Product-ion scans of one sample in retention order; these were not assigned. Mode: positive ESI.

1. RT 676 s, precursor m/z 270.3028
{"ions": [[97.078,2],[100.084,3],[102.100,3],[109.074,2],[145.077,3],[156.158,2],[184.187,3],[186.203,25],[187.206,7],[204.050,4],[226.238,12],[254.232,4],[270.302,100]]}

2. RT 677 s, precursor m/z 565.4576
{"ions": [[95.057,2],[105.043,3],[121.077,3],[133.077,4],[135.093,3],[209.064,2],[239.073,2],[252.256,3],[264.256,31],[265.260,3],[282.266,5],[307.192,3],[309.205,6],[310.218,2],[310.297,2],[563.318,2],[563.444,28],[565.457,100]]}

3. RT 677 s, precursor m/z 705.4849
{"ions": [[158.944,1],[377.302,1],[383.359,1],[439.196,1],[495.261,3],[512.287,1],[551.321,2],[552.325,2],[565.461,1],[566.464,5],[567.456,3],[607.392,5],[608.392,1],[663.451,2],[664.455,2],[702.562,3],[703.561,2],[705.485,100]]}

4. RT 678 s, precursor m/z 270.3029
{"ions": [[102.101,5],[170.172,2],[173.113,3],[186.204,32],[187.208,4],[226.237,9],[270.303,100]]}

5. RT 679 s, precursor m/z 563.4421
{"ions": [[82.036,1],[111.055,1],[135.092,2],[147.095,1],[159.091,2],[264.255,19],[265.264,3],[282.266,4],[307.192,8],[308.193,3],[309.209,3],[310.203,1],[310.299,1],[560.519,23],[561.380,5],[561.457,1],[561.526,8],[563.441,100]]}

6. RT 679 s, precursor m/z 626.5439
{"ions": [[84.999,3],[99.017,6],[109.074,2],[111.092,2],[144.077,2],[157.084,3],[311.213,3],[355.066,2],[560.517,3],[563.439,6],[565.455,3],[566.463,3],[623.033,18],[623.359,3],[623.528,3],[624.035,6],[624.522,5],[626.545,100]]}

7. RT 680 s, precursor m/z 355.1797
{"ions": [[181.066,8],[335.177,5],[353.154,11],[355.178,100]]}

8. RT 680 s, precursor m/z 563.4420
{"ions": [[95.057,1],[107.057,1],[145.079,1],[149.110,1],[151.090,1],[264.256,4],[282.268,1],[307.195,8],[308.193,1],[309.202,1],[560.459,1],[560.518,15],[561.122,1],[561.266,1],[561.363,2],[561.457,1],[561.521,3],[563.442,100]]}

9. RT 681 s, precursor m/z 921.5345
{"ions": [[565.199,5],[583.211,7],[593.193,6],[594.192,3],[625.222,100],[626.224,42],[627.220,37],[628.219,11],[642.225,8],[643.233,46],[644.236,19],[645.232,14],[646.232,6],[903.524,12],[904.530,8],[905.524,6],[919.691,65],[921.539,12]]}

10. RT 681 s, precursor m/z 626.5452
{"ions": [[85.000,2],[99.018,5],[100.021,2],[123.018,1],[144.082,1],[179.159,1],[277.262,1],[297.194,1],[300.220,2],[311.211,3],[478.983,2],[541.006,3],[563.439,5],[623.035,14],[623.541,1],[624.027,6],[624.522,6],[626.547,100]]}

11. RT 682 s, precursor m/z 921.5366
{"ions": [[565.198,3],[583.215,5],[593.196,5],[595.193,2],[625.222,100],[626.223,36],[627.222,34],[628.221,12],[642.223,9],[643.233,36],[644.232,16],[645.229,12],[646.230,4],[903.525,10],[904.529,7],[905.522,4],[919.692,19],[921.531,9]]}

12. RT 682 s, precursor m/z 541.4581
{"ions": [[123.017,2],[135.097,2],[161.078,2],[193.068,2],[195.082,1],[264.256,1],[282.267,2],[283.269,4],[285.210,2],[299.296,2],[300.318,2],[301.309,1],[311.284,2],[369.148,1],[383.164,1],[538.598,1],[539.274,2],[541.457,100]]}

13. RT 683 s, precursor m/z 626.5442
{"ions": [[84.999,5],[99.017,4],[145.082,1],[151.077,2],[239.221,2],[297.190,2],[311.212,2],[312.212,1],[339.243,2],[393.959,1],[541.005,2],[559.129,1],[563.455,3],[623.030,17],[623.461,1],[624.036,7],[624.518,4],[626.548,100]]}

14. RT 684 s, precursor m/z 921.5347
{"ions": [[591.270,13],[592.256,5],[593.168,5],[594.210,6],[625.221,100],[626.223,37],[627.219,34],[628.223,15],[642.226,9],[643.232,35],[644.245,18],[645.231,20],[903.523,12],[904.525,14],[918.672,5],[919.693,35],[919.766,5],[921.539,18]]}

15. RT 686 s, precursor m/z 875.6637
{"ions": [[98.047,1],[150.043,2],[158.945,1],[224.183,2],[407.322,1],[413.173,1],[740.589,1],[811.466,13],[812.466,10],[813.470,2],[872.611,14],[872.805,1],[873.108,3],[873.173,1],[873.616,10],[873.726,2],[875.666,100]]}

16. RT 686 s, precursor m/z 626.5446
{"ions": [[84.999,3],[99.017,6],[107.060,3],[158.943,2],[257.229,2],[272.254,1],[274.923,2],[297.196,2],[300.222,2],[311.210,3],[325.150,1],[355.062,1],[623.035,13],[623.383,3],[623.506,2],[624.029,3],[624.526,7],[626.548,100]]}

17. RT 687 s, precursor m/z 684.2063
{"ions": [[149.022,26],[207.017,19],[221.070,21],[225.027,31],[239.080,33],[281.037,14],[293.124,21],[299.050,35],[341.009,44],[342.010,19],[355.061,47],[356.060,38],[357.062,15],[359.020,100],[360.022,32],[361.022,23],[429.081,69],[430.081,36]]}

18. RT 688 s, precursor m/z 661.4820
{"ions": [[205.104,5],[226.935,5],[275.158,5],[277.130,5],[293.124,100],[294.128,14],[319.180,5],[353.172,5],[375.249,5],[429.331,5],[495.261,6],[519.431,5],[603.452,11],[604.462,8],[640.518,6],[658.540,21],[659.525,12],[661.474,52]]}

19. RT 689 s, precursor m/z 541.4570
{"ions": [[167.045,2],[205.064,1],[209.061,1],[219.083,2],[251.078,1],[264.262,2],[282.270,5],[283.254,3],[284.220,2],[284.285,1],[295.136,2],[300.309,2],[309.262,2],[311.285,2],[337.155,3],[538.614,2],[541.457,100]]}

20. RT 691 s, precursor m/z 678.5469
{"ions": [[150.072,4],[179.121,4],[331.255,17],[332.260,3],[358.301,18],[359.305,8],[360.317,4],[422.300,47],[423.302,14],[424.306,3],[614.549,32],[615.544,10],[675.438,3],[675.518,11],[675.599,8],[676.542,16],[676.593,9],[678.550,100]]}

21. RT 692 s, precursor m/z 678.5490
{"ions": [[150.070,4],[179.124,4],[226.937,4],[248.192,3],[331.254,12],[332.260,5],[358.302,18],[359.299,5],[422.300,33],[423.298,10],[424.306,4],[614.555,19],[615.552,11],[675.515,12],[675.589,5],[676.538,9],[676.600,8],[678.549,100]]}

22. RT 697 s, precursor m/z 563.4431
{"ions": [[105.044,4],[158.948,4],[161.076,5],[226.937,7],[235.112,3],[264.260,3],[282.268,4],[307.197,12],[311.298,3],[333.191,3],[560.389,3],[560.517,22],[561.270,3],[561.356,3],[561.388,5],[561.484,7],[561.529,5],[563.441,100]]}

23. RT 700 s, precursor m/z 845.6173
{"ions": [[224.182,2],[226.938,3],[235.081,4],[279.074,6],[280.083,2],[297.086,8],[535.228,2],[561.350,2],[673.467,4],[674.473,2],[730.525,3],[733.480,3],[734.485,2],[785.590,10],[786.594,4],[842.652,15],[843.646,11],[845.618,100]]}

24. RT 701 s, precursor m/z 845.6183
{"ions": [[251.083,3],[261.065,4],[279.074,12],[280.078,3],[297.083,9],[298.087,3],[561.344,3],[673.461,3],[674.468,2],[709.556,2],[710.577,2],[733.483,6],[734.495,2],[785.597,5],[786.597,6],[842.654,16],[843.652,11],[845.616,100]]}

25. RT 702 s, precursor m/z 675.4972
{"ions": [[161.112,1],[215.164,1],[258.166,1],[293.125,100],[294.128,14],[295.135,2],[307.143,2],[353.181,2],[355.183,2],[383.368,1],[606.546,2],[614.554,5],[616.398,2],[631.481,1],[672.542,3],[673.512,3],[673.549,4],[675.498,76]]}

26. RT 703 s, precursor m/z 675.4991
{"ions": [[85.000,1],[111.090,2],[125.043,1],[161.116,1],[293.125,100],[294.129,17],[295.133,3],[341.193,1],[355.181,2],[384.360,1],[422.309,3],[614.553,4],[616.987,1],[672.478,2],[672.555,2],[673.527,5],[675.498,74]]}

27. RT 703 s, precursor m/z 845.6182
{"ions": [[207.085,4],[235.082,2],[261.058,2],[279.075,11],[297.088,12],[305.162,2],[673.461,2],[709.562,4],[710.572,2],[733.475,3],[734.494,2],[785.601,5],[786.607,4],[787.589,2],[841.637,2],[842.656,11],[843.651,8],[845.616,100]]}

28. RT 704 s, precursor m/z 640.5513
{"ions": [[85.000,20],[95.059,4],[109.075,6],[137.111,4],[144.079,7],[157.030,4],[195.159,6],[225.091,4],[267.263,5],[297.195,18],[298.202,4],[310.297,4],[311.216,4],[325.230,4],[637.538,7],[637.707,5],[638.533,55],[640.553,100]]}

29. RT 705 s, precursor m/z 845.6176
{"ions": [[207.080,2],[233.064,1],[251.077,2],[279.074,12],[280.075,3],[297.084,10],[298.096,3],[673.465,6],[674.466,2],[733.485,3],[734.494,3],[785.592,8],[786.592,3],[841.608,2],[842.646,3],[843.622,2],[843.671,2],[845.616,100]]}

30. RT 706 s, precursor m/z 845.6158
{"ions": [[207.081,2],[233.064,3],[251.078,4],[261.068,3],[279.074,20],[280.077,5],[297.085,11],[427.230,2],[561.346,4],[673.465,4],[674.466,2],[733.488,2],[785.598,9],[786.604,5],[787.599,2],[842.638,3],[843.673,3],[845.615,100]]}

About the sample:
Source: Sarcophyton glaucum
Mass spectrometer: maXis
Sample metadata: extract: dichloromethane-methanol (1:1); method: C18 reverse phase, ESI positive, maXis; material: soft coral, dried; setting: marine, 5-30 m depth
Project: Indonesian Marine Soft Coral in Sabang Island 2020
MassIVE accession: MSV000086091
